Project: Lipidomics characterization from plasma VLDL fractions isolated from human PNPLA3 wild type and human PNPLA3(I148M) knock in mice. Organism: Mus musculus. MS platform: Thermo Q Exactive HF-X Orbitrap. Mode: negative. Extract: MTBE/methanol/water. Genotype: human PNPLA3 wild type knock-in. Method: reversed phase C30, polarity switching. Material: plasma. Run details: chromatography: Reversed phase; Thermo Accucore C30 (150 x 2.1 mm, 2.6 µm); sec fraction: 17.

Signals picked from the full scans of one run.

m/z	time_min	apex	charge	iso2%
372.1277	9.72	5.8e4	-	-
301.5238	9.73	5.7e4	-	-
317.0967	9.73	5.4e4	-	-
610.8428	9.74	9.4e4	-	-
249.9638	9.74	8.9e4	-	-
514.9214	9.74	7.6e4	-	-
330.1119	9.76	8.8e4	-	-
207.9310	9.79	1.8e5	-	-
362.8762	9.79	1.0e5	-	-
299.9187	9.79	8.5e4	-	-
267.0680	9.79	8.0e4	-	-
576.8830	9.79	7.7e4	-	-
248.8272	9.80	1.0e5	-	-
288.1403	9.80	8.4e4	-	-
243.0604	9.80	7.5e4	-	-
249.0097	9.82	1.7e5	-	-
249.2142	9.82	1.1e5	-	-
228.9054	9.82	7.7e4	-	-
466.9451	9.82	7.5e4	-	-
362.9414	9.83	8.3e4	-	-
346.9975	9.83	7.9e4	-	-
314.9093	9.83	7.7e4	-	-
244.1139	9.83	7.6e4	-	-
294.9540	9.83	6.3e4	-	-
248.7296	9.85	1.6e5	-	-
456.8981	9.85	7.0e4	-	-
253.1448	9.85	6.3e4	-	-
562.8748	9.85	6.0e4	-	-
249.9639	9.86	7.6e4	-	-
472.9363	9.88	8.3e4	-	-
550.9454	9.89	9.8e4	-	-
586.8386	9.89	5.8e4	-	-
284.9430	9.92	8.5e4	-	-
343.1242	9.94	1.1e5	-	-
250.9805	9.94	7.5e4	-	-
367.1356	9.94	6.8e4	-	-
299.0981	9.95	9.3e4	-	-
602.8543	9.95	7.0e4	-	-
562.8755	9.97	6.7e4	-	-
514.9215	9.98	5.7e4	-	-
514.8943	10.01	8.3e4	-	-
250.1602	10.03	7.9e4	-	-
247.7947	10.04	7.1e4	-	-
224.9620	10.05	1.3e5	-	-
590.8986	10.05	5.6e4	-	-
288.1403	10.07	8.3e4	-	-
658.8200	10.07	6.5e4	-	-
249.1172	10.08	9.7e4	-	-
262.9897	10.08	8.8e4	-	-
616.8701	10.08	8.0e4	-	-
325.1845	10.08	7.3e4	-	-
458.8949	10.10	8.3e4	-	-
287.0986	10.10	6.0e4	-	-
284.9431	10.11	9.3e4	-	-
267.0680	10.11	7.0e4	-	-
362.9417	10.13	6.5e4	-	-
456.8983	10.13	6.3e4	-	-
248.9332	10.14	9.7e4	-	-
236.9299	10.14	9.4e4	-	-
249.9640	10.14	8.8e4	-	-
330.1121	10.14	6.4e4	-	-
249.0144	10.16	1.1e5	-	-
353.9549	10.17	7.1e4	-	-
346.9975	10.17	6.8e4	-	-
443.1515	10.17	5.9e4	-	-
769.5728	10.19	1.1e5	-	-
201.0989	10.19	9.9e4	-	-
294.9538	10.19	6.1e4	-	-
452.9234	10.20	9.9e4	-	-
552.9429	10.20	9.7e4	-	-
602.8537	10.22	6.9e4	-	-
237.0757	10.23	7.5e4	-	-
249.0234	10.25	1.9e5	-	-
249.9637	10.25	9.2e4	-	-
301.5240	10.26	6.5e4	-	-
770.5767	10.26	5.9e4	-	-
638.8126	10.28	6.0e4	-	-
369.1032	10.30	6.6e4	-	-
350.8675	10.32	1.1e5	-	-
540.8577	10.32	1.1e5	-	-
304.9143	10.32	9.0e4	-	-
287.0692	10.32	6.6e4	-	-
735.5824	10.33	9.4e4	-	-
534.9314	10.33	6.9e4	-	-
245.9890	10.35	6.5e4	-	-
249.9638	10.36	9.8e4	-	-
249.1203	10.38	8.4e4	-	-
353.9550	10.38	8.2e4	-	-
362.8761	10.39	6.5e4	-	-
514.9216	10.39	5.4e4	-	-
224.9594	10.42	1.5e5	-	-
250.9806	10.42	7.9e4	-	-
288.1404	10.42	6.9e4	-	-
231.0489	10.42	6.4e4	-	-
250.1601	10.44	1.1e5	-	-
247.7950	10.44	1.1e5	-	-
237.0758	10.44	7.6e4	-	-
236.9299	10.45	9.5e4	-	-
249.2140	10.45	8.8e4	-	-
508.8933	10.45	5.9e4	-	-
